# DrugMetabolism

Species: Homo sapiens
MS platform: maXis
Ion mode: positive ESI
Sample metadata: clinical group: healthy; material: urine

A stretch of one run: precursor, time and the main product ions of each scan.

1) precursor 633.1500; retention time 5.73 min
633.149 100
372.099 8
447.120 7
357.067 6
374.105 5
373.093 5
223.062 4
371.100 4
356.069 4
355.068 4
299.076 3
225.060 2
359.028 2
358.065 2
286.993 2
301.060 1
224.066 1
446.133 1
375.098 1
298.089 1
340.157 1
550.214 1

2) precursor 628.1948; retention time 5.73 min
371.102 100
355.071 90
223.063 44
372.101 41
356.072 21
429.094 19
357.068 17
373.100 17
297.083 16
299.062 15
445.118 14
225.044 13
298.084 11
224.065 11
281.050 11
430.085 10
285.009 9
446.131 7
358.069 6
360.029 6
300.061 5
625.040 5

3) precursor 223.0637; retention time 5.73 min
223.063 100
207.039 47
182.962 30
200.970 30
209.011 26
86.040 24
177.962 24
164.981 18
192.009 18
155.972 17
207.008 16
221.137 15
208.988 15
162.856 14

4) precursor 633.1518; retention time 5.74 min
633.150 100
373.098 13
356.077 7
372.103 6
225.060 5
371.104 5
374.109 5
357.054 5
358.064 5
223.064 4
298.102 3
447.129 3
224.065 3
355.073 3
472.403 3
225.038 3
177.107 3
457.238 3
504.115 2
226.036 2
301.070 2
342.015 2

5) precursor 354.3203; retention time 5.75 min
331.301 100
313.292 40
354.323 30
332.301 29
95.013 26
103.071 14
333.315 12
168.118 11
131.090 10
295.286 10
121.072 10
85.096 10
333.278 10
314.277 9
233.069 8
267.239 8
117.072 8
128.098 8
335.295 7
79.016 7
294.938 6
297.191 6

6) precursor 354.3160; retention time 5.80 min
331.304 100
354.314 51
117.071 20
147.078 16
332.309 15
295.286 14
167.191 14
349.303 10
107.052 10
125.127 9
314.301 9
245.992 9
272.841 9
79.016 8
313.027 8
352.214 8
97.099 8
141.160 8
308.892 8
194.082 7
318.802 7
343.773 7

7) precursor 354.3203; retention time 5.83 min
331.300 100
354.318 46
313.294 24
147.084 23
314.295 21
77.001 19
332.303 19
113.075 11
131.086 10
117.063 9
89.043 8
101.033 8
129.071 8
141.110 7
97.046 7
215.062 7
161.968 7
247.214 7
313.266 7
77.993 7
149.087 6
170.094 6

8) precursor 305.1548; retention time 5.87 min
305.155 100
280.896 10
252.903 8
298.900 8
303.139 8
283.899 7
266.887 7
302.902 7
212.909 6
201.048 5
262.856 5
137.002 5
167.074 5
227.910 5
250.891 5
89.055 4
148.058 4
176.907 4
130.995 4
235.900 4
263.895 4
80.945 4

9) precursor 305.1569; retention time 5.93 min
305.156 100
280.900 16
300.908 12
252.913 11
303.145 11
282.896 11
264.893 7
228.895 7
236.899 7
259.961 7
298.913 7
218.903 6
219.882 6
231.875 6
246.879 5
226.878 5
276.905 5

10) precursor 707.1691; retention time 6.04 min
707.169 100
373.099 13
372.103 10
447.121 10
371.104 10
431.089 9
446.125 8
357.071 6
359.026 6
223.061 5
430.080 5
355.063 5
448.128 5
224.064 4
361.035 4
445.120 4
521.143 4
299.076 4
432.092 4
299.058 4
365.133 3
225.041 3

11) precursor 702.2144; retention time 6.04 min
355.071 100
371.099 81
223.063 59
299.058 44
372.108 43
429.092 37
445.120 34
359.025 33
297.083 26
356.066 23
373.091 22
281.051 14
286.010 14
430.097 14
224.064 12
447.116 12
225.065 11
225.040 11
357.066 10
446.124 9
431.090 9
300.083 9

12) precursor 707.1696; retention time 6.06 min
707.169 100
373.096 11
357.067 10
355.071 9
372.100 8
371.097 6
446.120 6
447.115 6
299.083 5
297.077 5
285.012 5
431.091 4
356.076 4
301.058 4
374.100 4
298.081 3
286.005 3
361.031 3
356.046 3
448.118 3
287.006 3
226.041 3

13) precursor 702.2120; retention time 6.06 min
371.100 100
355.074 70
299.062 42
372.106 41
356.071 39
297.080 30
445.119 27
429.091 25
446.121 24
359.029 22
223.065 19
373.099 18
430.089 16
281.052 14
341.018 12
447.123 11
360.022 11
357.066 11
167.055 9
431.094 9
285.012 9
343.024 8

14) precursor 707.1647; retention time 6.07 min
707.166 100
373.097 21
447.122 19
184.071 13
357.062 13
445.120 13
372.107 12
446.122 12
429.079 10
225.063 9
355.074 9
301.059 9
371.095 8
228.087 7
358.065 7
430.089 7
506.129 6
298.082 6
300.059 6
524.892 6
563.537 6
360.043 6

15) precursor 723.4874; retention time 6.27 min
663.455 100
664.460 46
607.393 37
685.437 30
551.330 26
495.262 20
439.206 17
608.398 17
665.444 15
327.075 15
665.469 14
686.435 14
440.205 9
497.280 8
552.352 8
609.383 7
721.508 7
608.354 7
383.136 6
496.281 6
206.970 6
691.537 6

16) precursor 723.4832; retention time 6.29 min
663.455 100
607.390 55
664.455 42
608.391 34
551.326 33
495.267 31
685.441 21
496.253 10
665.455 9
552.330 8
686.444 7
439.208 7
609.389 5
383.140 4
339.142 3
440.231 3
570.756 3
687.443 3
284.062 2
386.928 2
468.780 2
182.869 2

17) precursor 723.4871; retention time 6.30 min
663.453 100
664.457 52
607.391 30
685.436 19
551.330 18
608.395 17
665.460 14
495.264 11
552.332 11
439.207 7
686.445 7
440.207 5
383.143 4
496.270 4
609.396 3
663.346 3
495.204 2

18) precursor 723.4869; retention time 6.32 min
663.455 100
664.457 53
607.391 38
551.327 23
685.434 22
495.268 16
608.396 16
552.335 11
665.459 11
439.203 8
686.438 6
383.143 4
327.076 4
609.396 4
496.278 3
666.466 3
440.207 2

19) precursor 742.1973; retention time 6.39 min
299.064 100
503.106 64
355.067 34
505.104 34
429.091 31
359.029 29
239.090 27
341.022 27
504.110 24
281.051 20
415.035 20
300.058 19
221.085 16
506.108 15
430.092 13
431.087 13
149.044 13
301.059 12
434.296 12
241.092 11
313.113 10
663.461 10

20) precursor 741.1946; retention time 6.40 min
299.061 100
503.107 67
239.094 61
505.107 42
300.063 38
359.031 37
429.089 36
504.108 33
355.071 29
430.091 25
415.040 21
416.037 21
281.051 20
167.053 17
301.062 15
149.044 15
221.086 14
431.092 13
295.102 12
225.040 12
361.024 8
341.016 8

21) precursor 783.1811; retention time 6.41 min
781.186 100
783.186 43
281.051 13
374.099 11
375.092 11
373.098 10
449.112 10
372.107 10
301.056 9
663.462 9
286.003 8
302.063 8
356.082 8
362.076 8
337.101 7
223.063 7
678.030 7
664.449 6
607.363 6
551.539 6
507.121 6
299.072 6

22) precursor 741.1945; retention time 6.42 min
299.061 100
503.107 64
429.089 56
281.052 34
504.105 29
415.038 25
430.090 23
300.063 22
359.029 22
239.094 22
301.057 15
505.111 14
355.076 13
149.046 11
225.044 11
167.054 10
356.070 10
360.027 9
361.033 8
357.068 8
240.093 8
295.106 7

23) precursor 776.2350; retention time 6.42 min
371.102 100
355.069 95
372.097 54
429.087 45
299.065 40
445.117 40
359.030 34
356.069 31
447.115 26
223.065 24
446.117 23
373.080 23
297.080 19
360.036 17
285.012 17
519.143 15
225.043 14
374.081 13
300.062 12
341.020 12
281.051 12
301.051 11

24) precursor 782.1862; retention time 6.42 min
782.190 100
373.100 37
356.071 24
372.106 21
355.072 21
663.465 20
301.059 19
357.066 19
359.071 18
283.047 17
169.055 16
506.123 16
371.096 15
430.088 15
446.119 15
507.101 15
163.045 14
125.080 13
298.100 13
290.012 13
431.095 13
281.043 12

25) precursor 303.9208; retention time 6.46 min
252.905 100
280.896 86
298.912 58
234.898 53
262.890 47
254.897 40
250.887 37
268.898 37
254.922 34
282.912 30
206.878 29
212.876 26
244.905 25
247.891 24
250.916 23
167.987 21
237.891 21
263.881 21
217.016 20
193.882 17
246.892 17
210.887 16

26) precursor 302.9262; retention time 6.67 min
280.902 100
262.892 40
281.900 30
244.881 28
234.901 24
252.907 19
252.882 18
197.085 18
285.106 17
113.059 16
279.915 16
301.127 16
235.905 15
281.868 15
178.985 13
236.912 13
245.231 13
223.104 12
254.917 12
204.861 11
209.901 11
260.987 11

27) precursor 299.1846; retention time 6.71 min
299.182 100
239.148 23
107.082 11
261.868 9
278.905 8
146.956 8
113.068 8
241.091 7
284.131 7
89.055 7
123.118 6
279.099 6
236.247 6
133.091 6
253.174 5
240.197 5
253.997 5
272.132 5

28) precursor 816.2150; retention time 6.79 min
355.073 100
299.062 72
356.069 48
239.096 45
415.035 22
225.046 19
359.026 18
222.089 17
221.085 16
357.071 15
167.057 15
577.125 14
240.091 12
429.095 12
149.044 12
281.048 12
341.021 10
360.036 10
281.070 10
283.030 9
503.098 9
371.099 8

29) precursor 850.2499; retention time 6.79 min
371.102 100
355.069 55
445.119 44
299.062 25
429.093 24
372.110 21
446.120 19
357.070 18
298.076 18
373.102 18
285.011 17
356.070 17
281.050 16
359.029 16
297.077 15
447.128 15
223.060 15
431.091 13
850.258 11
267.005 11
361.024 11
301.057 10

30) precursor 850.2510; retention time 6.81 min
371.101 100
355.070 74
445.121 70
299.062 49
372.102 47
429.090 39
281.050 30
359.030 29
285.009 19
446.122 19
373.102 18
298.086 17
225.046 16
357.078 15
360.023 15
356.061 14
374.091 13
415.042 12
297.078 11
416.032 11
519.134 11
850.246 11

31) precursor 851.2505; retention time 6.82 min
371.101 100
355.071 83
445.119 54
372.118 41
299.064 39
429.092 29
446.114 22
374.102 18
373.101 17
357.066 16
298.085 16
815.220 15
361.031 15
519.130 13
341.015 13
223.059 12
350.650 11
286.011 10
149.043 10
167.058 10
764.890 10
360.027 9

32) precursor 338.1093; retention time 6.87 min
338.111 100
321.900 10
142.123 10
135.119 9
212.194 8
277.952 8
304.307 8
309.131 8
147.118 8
275.006 8
141.039 7
219.213 7
322.318 7
242.160 7
183.135 6
312.833 6
95.087 6
191.098 6
330.967 6
217.113 5

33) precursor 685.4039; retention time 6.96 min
625.377 100
569.321 64
513.251 39
626.382 32
457.195 14
627.392 13
337.103 12
514.252 10
626.286 10
571.323 10
345.071 9
237.154 9
90.974 8
618.964 8
306.054 7
515.499 7
628.392 7
125.130 7
185.134 7
360.121 7
386.010 7
568.266 6

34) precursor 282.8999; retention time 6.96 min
261.896 100
243.883 50
279.904 37
233.896 32
215.886 26
210.887 19
220.868 17
256.880 17
228.879 12
251.924 10
218.876 9
89.057 9
111.070 9
230.875 9
137.971 9
215.908 9
83.082 8
162.037 8
237.996 8
133.094 8
139.110 8
213.886 8

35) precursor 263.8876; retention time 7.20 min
262.133 100
252.902 18
245.882 16
212.879 13
116.966 12
254.903 12
211.896 12
250.985 11
101.092 10
246.898 10
161.081 10
236.886 10
250.888 10
171.117 9
235.895 8
229.891 7
241.006 7
261.896 7
169.975 7
191.886 7
206.154 7
226.031 7

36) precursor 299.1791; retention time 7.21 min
299.180 100
201.151 10
151.081 9
257.039 9
192.075 8
239.149 8
250.899 7
258.174 7
205.073 7
238.882 7
109.060 6
256.949 6
263.071 6
271.117 6
217.840 6
239.204 6
182.094 5
188.951 5

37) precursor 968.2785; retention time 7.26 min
355.070 100
371.103 99
429.085 70
445.121 51
430.091 43
446.128 31
373.097 29
356.072 27
357.068 27
431.088 26
285.009 26
299.063 25
372.106 22
359.033 20
447.102 19
519.135 18
239.094 15
503.103 14
301.063 14
207.031 14
341.017 14
240.096 13

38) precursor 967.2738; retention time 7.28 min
371.102 100
355.071 83
429.089 73
445.119 58
430.089 35
299.061 35
356.072 32
431.086 30
223.064 29
372.100 27
359.025 25
446.124 21
281.050 18
239.091 17
295.101 17
300.063 15
373.105 15
519.133 13
360.027 12
577.127 12
949.260 12
889.236 11

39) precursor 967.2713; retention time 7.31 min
355.072 100
429.088 70
445.119 67
371.100 58
372.103 43
299.056 37
356.075 35
357.067 30
889.237 25
950.265 25
341.019 23
359.027 21
446.123 20
223.063 18
297.081 17
447.126 16
504.116 16
890.223 14
374.085 14
281.050 14
431.066 14
221.094 13

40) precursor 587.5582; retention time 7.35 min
587.550 100
585.455 12
586.052 11
158.992 4
197.081 4
314.025 4
558.025 3
380.938 3
412.913 3
217.183 3
399.946 3
134.099 3
197.112 3
232.966 3
274.937 3
321.799 3
229.924 3
379.910 3
435.199 3
307.311 3
168.970 2
254.925 2

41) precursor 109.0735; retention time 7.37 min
109.073 100
87.999 13
82.060 6

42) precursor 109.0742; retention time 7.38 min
109.074 100
97.007 11
81.041 5
99.508 4

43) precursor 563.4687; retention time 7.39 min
282.279 100
310.312 98
209.116 48
237.110 37
563.470 34
507.405 31
311.313 25
293.175 23
327.341 20
281.296 19
299.305 19
309.329 12
283.286 10
300.310 9
210.115 7
191.106 7
294.181 6
153.052 4
284.287 4
238.116 3
535.483 3
120.954 3

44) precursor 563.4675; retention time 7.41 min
310.312 100
282.278 88
209.118 43
237.114 27
327.343 24
563.468 23
299.310 16
311.313 15
283.283 15
309.324 12
293.177 11
238.114 9
507.408 8
153.052 7
210.127 6
281.293 6
561.239 4
245.109 4
181.044 4
508.402 4
261.123 4
300.297 3

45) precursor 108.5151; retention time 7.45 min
98.011 100
